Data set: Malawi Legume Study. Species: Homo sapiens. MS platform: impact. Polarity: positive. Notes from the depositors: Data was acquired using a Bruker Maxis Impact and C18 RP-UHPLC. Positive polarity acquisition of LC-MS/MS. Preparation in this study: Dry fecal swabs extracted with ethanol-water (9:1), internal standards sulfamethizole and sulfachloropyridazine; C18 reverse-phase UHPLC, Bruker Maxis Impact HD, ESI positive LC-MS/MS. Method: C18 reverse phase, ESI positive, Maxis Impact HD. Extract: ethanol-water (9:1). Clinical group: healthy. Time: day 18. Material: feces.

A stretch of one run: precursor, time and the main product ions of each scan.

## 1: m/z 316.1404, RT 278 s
96.081  9
124.076  9
124.985  7
125.081  8
149.059  45
150.062  16
166.082  9
179.004  7
180.099  100
181.102  6
186.039  9
192.038  8
194.068  9
199.142  7
222.044  31
240.052  43
258.066  16
264.159  8
269.191  6
284.150  7
297.159  9
303.171  34

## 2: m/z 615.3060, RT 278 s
89.058  5
146.058  5
180.098  6
188.064  5
202.083  23
203.083  6
303.170  9
313.107  5
313.150  52
314.156  7
325.010  4
325.150  26
326.150  7
328.170  4
335.784  4
347.114  4
365.126  5
383.330  4
404.669  4
490.226  5
519.104  4
615.309  100

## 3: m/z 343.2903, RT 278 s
81.070  8
84.956  8
118.036  7
132.052  8
163.071  11
166.071  7
177.926  7
189.002  8
198.042  8
213.015  8
230.149  8
230.991  7
235.141  8
240.229  100
241.231  24
265.196  7
271.131  7
303.075  7
321.670  10
324.133  10
340.945  10
343.294  27

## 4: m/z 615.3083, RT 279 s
102.067  10
133.085  33
138.184  10
146.056  10
155.098  15
177.112  19
180.099  29
188.063  12
199.123  12
202.076  35
210.120  19
309.246  11
313.147  56
314.151  21
315.076  10
325.146  60
363.099  10
489.751  10
491.234  10
550.454  13
613.299  10
615.300  100

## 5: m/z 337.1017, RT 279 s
124.075  6
133.023  4
160.041  4
166.082  5
167.087  4
170.047  4
180.070  4
180.098  52
181.100  10
195.956  3
196.061  4
222.034  5
226.137  4
240.053  8
248.160  4
258.069  10
259.109  4
303.162  16
305.165  5
316.138  25
328.996  5
337.101  100

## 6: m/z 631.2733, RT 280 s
80.056  5
89.058  5
124.080  14
147.040  5
166.090  8
177.050  5
177.107  11
180.102  14
240.051  11
329.110  8
347.118  21
351.113  6
365.137  45
377.134  5
400.124  6
401.131  12
475.327  6
506.189  6
508.206  8
607.253  5
628.294  5
631.272  100

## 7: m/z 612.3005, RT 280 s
124.068  8
133.075  9
133.091  7
146.051  11
147.067  8
154.091  7
164.068  8
202.082  81
303.162  51
304.159  9
313.147  100
314.122  9
314.149  20
325.147  60
326.158  10
347.121  24
365.133  12
401.126  13
468.237  8
490.228  17
506.191  8
609.322  13

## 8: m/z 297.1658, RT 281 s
124.076  26
125.081  52
126.090  48
131.070  21
131.085  15
135.104  11
136.072  12
154.074  59
164.064  8
166.044  8
166.086  100
172.080  18
179.093  12
180.100  89
195.101  8
224.772  8
230.092  8
233.115  8
235.128  57
254.150  12
271.133  23
273.151  9

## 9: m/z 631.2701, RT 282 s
102.069  9
124.079  11
180.100  9
212.114  8
240.045  14
242.064  9
303.144  8
303.168  8
308.841  8
329.109  13
347.124  36
365.131  33
366.145  14
399.113  11
401.133  12
418.077  8
452.205  13
462.553  8
506.177  10
508.196  12
578.083  8
631.272  100

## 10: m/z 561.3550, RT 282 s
102.065  17
113.059  10
124.079  10
146.086  9
156.961  9
172.940  8
199.091  8
271.200  9
303.164  11
327.176  8
346.171  11
353.198  16
374.082  10
374.219  9
465.313  8
475.324  8
515.508  10
518.535  9
538.218  8
546.881  10
559.350  14
561.357  100

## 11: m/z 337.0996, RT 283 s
107.084  5
124.075  9
137.059  4
167.087  7
180.100  41
181.103  5
196.056  6
235.113  5
240.050  15
258.060  6
267.929  4
271.052  5
291.103  4
296.095  5
303.167  19
307.103  5
313.125  6
316.146  16
319.279  5
329.162  4
335.158  7
337.098  100

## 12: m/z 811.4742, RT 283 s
85.027  7
97.027  5
127.039  9
135.114  5
145.048  22
169.053  7
177.162  6
187.060  11
187.142  6
205.068  100
206.071  11
223.055  5
301.083  7
319.097  5
337.113  5
394.120  5
421.343  6
439.352  21
440.360  5
457.304  6
457.360  36
458.363  15

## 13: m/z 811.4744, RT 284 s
85.025  3
121.101  3
127.036  10
133.051  4
133.103  5
145.047  13
161.137  2
169.046  3
205.067  100
206.039  3
206.072  20
207.075  4
241.075  3
337.119  6
338.113  2
421.343  7
439.347  10
440.359  4
441.362  3
457.361  27
458.364  10
459.368  3

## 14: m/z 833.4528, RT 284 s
179.008  3
185.014  3
205.072  5
245.057  5
303.168  3
311.024  3
351.124  3
359.087  5
377.101  6
378.253  2
398.014  3
413.156  3
458.382  3
506.865  3
537.501  3
585.748  3
632.151  3
653.588  3
739.385  3
763.371  3
791.354  3
833.461  100

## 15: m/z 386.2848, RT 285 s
81.072  8
83.085  6
93.069  7
95.085  14
119.086  7
185.138  6
199.935  7
245.155  7
263.121  7
281.068  8
296.971  6
299.199  7
303.095  7
320.153  7
336.367  7
353.251  10
354.875  7
363.005  6
368.269  7
371.259  10
384.265  13
386.286  100

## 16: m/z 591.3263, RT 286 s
124.074  12
133.083  4
138.089  7
177.106  3
178.124  4
180.099  100
181.105  6
276.150  3
284.149  4
302.800  4
303.166  86
304.139  3
304.170  11
343.162  63
344.165  19
346.197  3
464.218  3
468.250  11
507.297  4
534.567  4
588.274  4
589.287  8

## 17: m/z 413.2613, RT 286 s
87.024  8
135.079  16
175.985  7
177.057  9
210.887  8
215.158  7
246.926  7
267.181  8
268.991  9
285.289  8
325.098  9
326.678  7
355.700  8
355.772  8
356.250  7
370.876  7
379.219  7
382.050  9
392.954  7
411.252  9
411.294  20
413.263  100

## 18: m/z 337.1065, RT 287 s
79.054  37
132.929  42
149.019  35
159.003  45
167.032  62
168.086  40
171.117  52
192.050  38
211.056  38
228.053  42
229.147  52
235.001  37
244.058  65
245.946  42
255.925  53
264.957  40
277.174  48
278.134  40
303.121  38
303.148  63
309.036  52
316.129  100

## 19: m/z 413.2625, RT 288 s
83.083  5
91.053  5
97.098  7
108.088  5
114.020  6
125.097  6
131.001  6
187.993  5
199.110  6
271.223  5
310.922  7
313.195  6
321.180  11
325.175  5
355.295  5
371.200  5
380.072  5
389.860  6
396.877  7
410.278  6
411.712  7
413.262  100

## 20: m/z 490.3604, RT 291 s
155.091  6
216.915  6
227.196  6
280.045  6
288.132  6
354.105  6
355.037  6
355.278  7
385.319  6
407.991  6
427.310  12
427.752  8
430.355  10
431.287  8
431.353  6
437.314  6
437.528  6
453.477  7
455.411  7
469.677  10
475.006  6
490.358  100

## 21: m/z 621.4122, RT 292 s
243.940  8
244.921  8
245.934  15
246.913  8
247.928  14
267.935  10
274.929  10
287.945  13
288.929  9
289.941  10
309.945  12
329.957  8
331.947  9
351.953  10
393.968  19
413.975  16
455.983  10
475.985  15
477.983  12
540.004  42
558.007  23
621.412  100

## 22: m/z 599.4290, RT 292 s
117.050  13
117.091  52
126.971  14
133.081  12
166.089  12
168.101  11
175.132  100
176.116  11
179.012  10
185.784  16
190.063  11
199.125  12
233.165  15
234.169  11
264.137  10
264.847  13
278.137  11
407.289  9
408.723  11
539.027  11
584.235  10
599.424  24

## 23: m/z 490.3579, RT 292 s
80.946  7
95.059  8
97.100  7
141.121  7
154.099  20
155.092  9
165.086  7
205.131  8
211.089  9
227.841  10
235.960  8
273.957  10
284.246  8
325.245  8
355.073  7
386.459  8
430.289  8
430.340  23
431.339  9
432.924  8
464.240  7
490.360  100

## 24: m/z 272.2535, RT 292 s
85.028  8
102.087  6
106.083  8
110.099  8
131.085  7
132.134  6
140.080  6
144.136  6
150.931  8
183.019  5
193.006  7
195.003  5
202.984  8
214.040  7
224.230  10
226.246  6
243.087  9
254.245  100
255.053  8
255.245  17
256.254  8
258.163  7

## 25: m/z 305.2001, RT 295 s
98.972  61
99.988  68
113.048  49
115.071  68
119.086  54
154.942  56
168.983  54
180.100  100
181.102  49
183.014  44
222.002  44
237.096  61
254.116  44
257.961  63
263.005  44
278.045  68
291.362  80
298.912  68

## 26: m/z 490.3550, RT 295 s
110.873  8
121.100  7
124.071  6
146.105  5
154.095  9
256.125  7
270.120  8
319.160  7
371.305  7
375.194  7
391.062  6
395.316  6
404.042  6
407.074  8
421.244  8
430.328  7
431.340  7
450.059  9
456.345  10
458.108  7
488.328  11
490.358  100

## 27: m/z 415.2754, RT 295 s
135.116  15
136.118  8
149.129  6
161.129  8
175.144  5
195.136  8
215.178  9
219.175  5
221.151  6
235.162  6
236.170  6
247.170  6
261.180  6
339.267  10
357.275  100
358.279  21
359.279  7
375.280  9
413.200  7
413.248  7
413.291  5
415.280  83

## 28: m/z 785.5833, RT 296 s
147.118  5
149.130  3
161.131  4
175.147  4
181.118  3
209.150  3
215.175  3
221.150  3
247.166  5
309.254  4
339.264  10
340.270  3
355.254  5
357.274  100
358.278  33
359.278  3
373.267  8
375.286  51
376.288  15
391.279  10
392.282  5
393.297  3

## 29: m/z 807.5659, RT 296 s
124.080  3
248.076  3
271.228  3
357.272  4
397.018  3
407.307  3
410.257  4
411.227  3
413.148  4
413.263  100
414.223  3
414.265  33
415.275  79
416.285  16
431.274  4
433.276  3
597.764  3
602.558  3
608.193  3
626.404  3
702.299  3
805.548  3

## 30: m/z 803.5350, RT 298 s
134.925  9
137.014  9
166.094  13
168.112  9
284.998  10
409.170  11
412.229  11
412.973  9
413.114  11
413.262  100
414.266  39
465.243  14
570.031  10
587.345  11
604.313  11
606.404  13
661.426  11
756.203  14
777.928  11
780.197  9
784.612  10
797.277  12

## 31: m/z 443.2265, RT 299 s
145.097  6
153.094  4
164.152  4
172.115  4
175.146  6
203.184  5
217.194  4
233.186  6
247.207  5
269.191  4
339.101  4
355.102  7
356.108  6
388.016  5
388.783  5
399.121  4
399.165  27
400.166  11
413.179  9
441.220  4
441.370  8
443.228  100

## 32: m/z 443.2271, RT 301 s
109.099  3
131.065  3
145.103  3
147.116  4
185.059  4
185.123  4
224.003  4
262.968  5
302.055  3
323.968  4
355.104  8
358.176  3
369.115  4
377.159  4
384.082  3
386.713  3
399.159  21
400.167  9
423.352  3
441.274  6
441.365  4
443.228  100

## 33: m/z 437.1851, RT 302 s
80.945  45
118.946  42
171.076  39
187.065  34
205.116  33
220.055  33
241.217  37
247.194  46
301.195  36
317.870  37
325.264  40
339.979  40
346.871  36
355.194  70
362.217  34
367.268  34
378.857  46
385.946  52
402.314  39
417.232  34
429.941  42
435.253  100

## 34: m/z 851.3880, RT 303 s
127.039  3
175.065  5
205.068  3
237.176  4
247.083  3
283.151  3
313.098  3
317.182  4
319.021  3
333.094  3
437.035  3
437.113  3
437.187  100
438.195  26
439.191  11
519.176  3
531.310  3
582.579  4
625.097  3
758.637  3
778.924  3
838.962  3

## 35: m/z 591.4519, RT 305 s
171.102  3
180.106  4
304.213  21
304.714  8
305.216  2
307.220  100
308.223  20
446.329  16
446.831  9
447.333  3

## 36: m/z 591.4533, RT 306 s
180.106  3
304.214  13
304.716  5
307.221  100
308.224  18
309.226  3
343.161  2
446.328  13
446.832  10
447.330  2

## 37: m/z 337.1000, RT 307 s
109.099  3
157.192  3
166.080  4
170.095  3
173.083  3
183.985  3
190.096  3
210.038  2
221.021  3
233.044  4
242.062  3
272.048  3
272.995  3
295.211  3
298.001  2
298.292  3
313.170  4
313.205  4
316.140  3
334.883  3
335.208  6
337.101  100

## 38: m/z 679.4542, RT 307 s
138.100  7
287.055  6
292.156  6
307.190  6
324.154  7
370.049  7
381.848  6
393.347  6
398.878  6
425.755  6
426.318  6
437.130  6
473.000  6
515.134  9
527.303  5
538.325  7
547.367  6
607.804  6
627.224  5
654.221  6
659.042  5
679.452  100

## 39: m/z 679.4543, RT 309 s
89.058  2
116.077  2
117.090  2
161.101  2
230.904  2
336.694  3
376.096  2
402.234  2
538.499  5
550.355  2
560.976  2
576.133  2
586.077  2
596.632  2
596.844  3
597.323  2
618.736  2
621.956  2
631.131  2
644.563  2
655.041  2
679.453  100

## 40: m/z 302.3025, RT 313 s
81.067  7
86.092  5
106.090  8
171.015  5
179.108  9
183.061  5
188.912  5
191.027  5
216.981  5
231.124  6
242.131  4
256.879  4
267.198  7
267.950  7
271.174  10
272.164  7
276.950  5
278.011  5
281.924  6
282.259  6
284.190  4
302.305  100

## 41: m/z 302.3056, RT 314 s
102.089  8
106.087  6
119.077  5
132.083  12
178.142  8
191.066  7
207.251  7
220.096  10
227.190  6
249.185  7
257.130  7
259.955  8
261.037  6
269.247  4
282.278  5
284.153  5
286.302  5
287.199  5
300.287  7
302.302  100

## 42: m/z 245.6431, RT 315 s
81.057  9
93.072  20
125.041  15
137.031  9
143.052  12
144.064  10
147.117  10
148.052  10
153.067  11
155.066  9
177.085  35
178.075  10
184.093  9
187.095  14
189.094  15
205.142  9
217.075  13
225.132  100
227.030  10
234.136  97
235.136  17
243.077  9

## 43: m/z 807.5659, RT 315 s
357.276  13
358.276  3
413.233  3
415.277  100
416.280  28
417.284  4
431.242  3
433.286  18
434.291  6
449.252  5
450.257  2
608.413  13
608.915  14
609.418  6
807.566  14

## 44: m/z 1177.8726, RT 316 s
205.068  2
215.177  2
339.265  6
357.275  100
358.278  27
359.281  4
375.285  13
376.287  3
785.584  37
786.588  19
787.592  5

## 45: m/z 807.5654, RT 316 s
357.275  12
358.278  3
413.261  10
414.264  4
415.277  100
416.280  29
417.284  3
431.239  3
433.287  21
434.290  6
449.253  4
467.263  3
608.415  15
608.916  14
609.419  6
609.921  3
807.566  17

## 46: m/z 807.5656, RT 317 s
357.275  7
358.277  3
413.262  25
414.266  8
415.278  100
416.281  24
417.286  4
431.240  2
433.288  19
434.291  6
449.254  3
608.413  11
608.919  7
609.420  3
807.566  16

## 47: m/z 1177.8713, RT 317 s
195.136  3
205.066  4
215.176  3
339.263  6
357.275  100
358.278  27
359.279  4
375.285  12
376.287  3
785.584  49
786.588  27
787.598  6
788.595  2

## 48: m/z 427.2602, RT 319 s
81.044  5
91.053  4
95.084  4
109.090  3
119.082  6
177.161  4
183.133  4
229.209  4
254.246  18
276.150  5
285.239  100
286.238  16
287.245  8
365.200  12
375.811  4
406.039  4
408.217  6
408.249  15
409.248  5
420.326  3
425.349  6
427.259  15

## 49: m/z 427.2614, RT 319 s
95.080  9
97.099  6
99.989  6
211.201  10
212.211  6
222.118  6
251.090  7
254.245  10
284.178  6
285.238  100
286.213  7
286.243  20
287.138  7
345.176  6
362.312  7
365.198  12
365.671  7
366.203  6
402.097  5
408.245  26
409.246  9
427.259  25

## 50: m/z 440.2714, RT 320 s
119.082  5
149.123  6
171.040  6
173.127  5
189.163  6
197.119  6
221.186  5
266.232  6
267.128  6
268.236  6
299.137  7
299.258  100
300.261  17
347.116  5
353.913  5
356.334  6
383.041  5
388.003  7
394.083  7
411.268  5
416.220  5
438.314  11

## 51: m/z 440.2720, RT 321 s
81.068  3
85.025  4
99.094  3
180.106  4
221.182  4
247.138  4
266.220  3
268.263  5
297.239  8
299.255  100
300.256  22
301.263  4
383.288  3
403.244  3
409.011  4
423.355  4
432.217  4
437.292  3
438.193  10
438.258  5
438.329  5
440.271  4

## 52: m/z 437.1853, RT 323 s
84.081  7
84.958  5
85.027  5
99.080  6
111.113  7
118.920  5
153.914  7
159.107  6
214.954  5
232.172  6
241.006  5
261.194  6
263.090  6
276.192  6
292.048  6
299.256  100
311.037  7
352.864  8
378.868  7
389.166  5
408.396  6
437.188  31

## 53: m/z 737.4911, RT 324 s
140.008  5
154.923  4
179.969  4
181.020  4
264.921  6
309.184  4
312.056  5
327.186  8
353.080  4
507.292  6
554.177  4
559.308  7
573.220  6
618.317  5
635.678  5
635.963  5
638.806  4
663.722  4
681.743  4
729.105  7
735.885  4
737.491  100

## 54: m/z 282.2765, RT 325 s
83.084  8
84.084  9
87.078  8
93.070  6
133.061  10
134.069  7
152.069  7
157.119  8
167.074  7
189.112  7
192.059  8
203.093  11
222.974  7
239.106  10
242.154  9
243.130  5
252.268  13
259.168  4
264.263  5
265.212  7
280.258  7
282.275  100

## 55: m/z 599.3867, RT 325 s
89.063  2
161.936  2
188.090  3
207.107  3
216.180  2
268.871  2
294.092  3
299.257  11
310.199  2
317.214  2
323.062  2
341.312  5
404.408  2
455.307  2
463.123  2
518.286  5
519.292  2
566.308  2
571.676  2
584.321  2
597.293  3
599.384  100

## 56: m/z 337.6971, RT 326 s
95.060  65
124.032  59
127.037  53
141.032  76
149.124  79
176.026  73
177.005  94
195.011  53
197.987  65
204.953  73
209.182  68
219.029  73
222.158  79
227.175  53
228.092  68
267.055  68
287.697  62
297.189  88
328.701  100
335.067  56
335.900  79
336.083  59

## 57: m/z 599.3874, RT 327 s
92.053  7
117.093  9
143.071  10
152.069  12
155.008  6
182.039  10
188.090  17
206.107  6
299.106  6
299.256  36
314.923  6
321.982  6
365.183  7
391.473  6
434.234  8
530.329  6
533.344  12
538.305  7
558.272  6
566.294  7
597.327  11
599.390  100

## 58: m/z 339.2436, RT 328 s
84.961  9
99.046  6
111.116  7
121.097  9
156.047  10
171.048  8
210.975  15
213.117  8
225.111  6
246.073  7
247.070  6
256.120  10
258.171  8
273.035  7
276.941  7
299.116  11
307.159  8
319.132  11
332.224  9
334.870  8
337.035  7
337.098  100

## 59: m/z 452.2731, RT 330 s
123.121  7
157.051  6
172.951  7
178.999  8
203.072  7
212.981  7
216.059  11
269.924  7
280.263  9
288.113  9
311.256  100
312.254  19
313.269  20
377.926  9
391.202  8
405.873  11
427.522  8
431.210  10
432.229  7
434.260  11
440.224  23
452.275  59

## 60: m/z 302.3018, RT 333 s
83.084  3
96.082  3
109.101  4
152.984  2
180.099  3
211.203  3
252.269  10
253.268  4
254.283  7
255.286  3
264.264  8
266.273  7
267.267  2
282.277  100
282.315  3
283.279  30
284.250  2
284.290  39
285.244  3
285.295  12
292.055  2
302.303  60
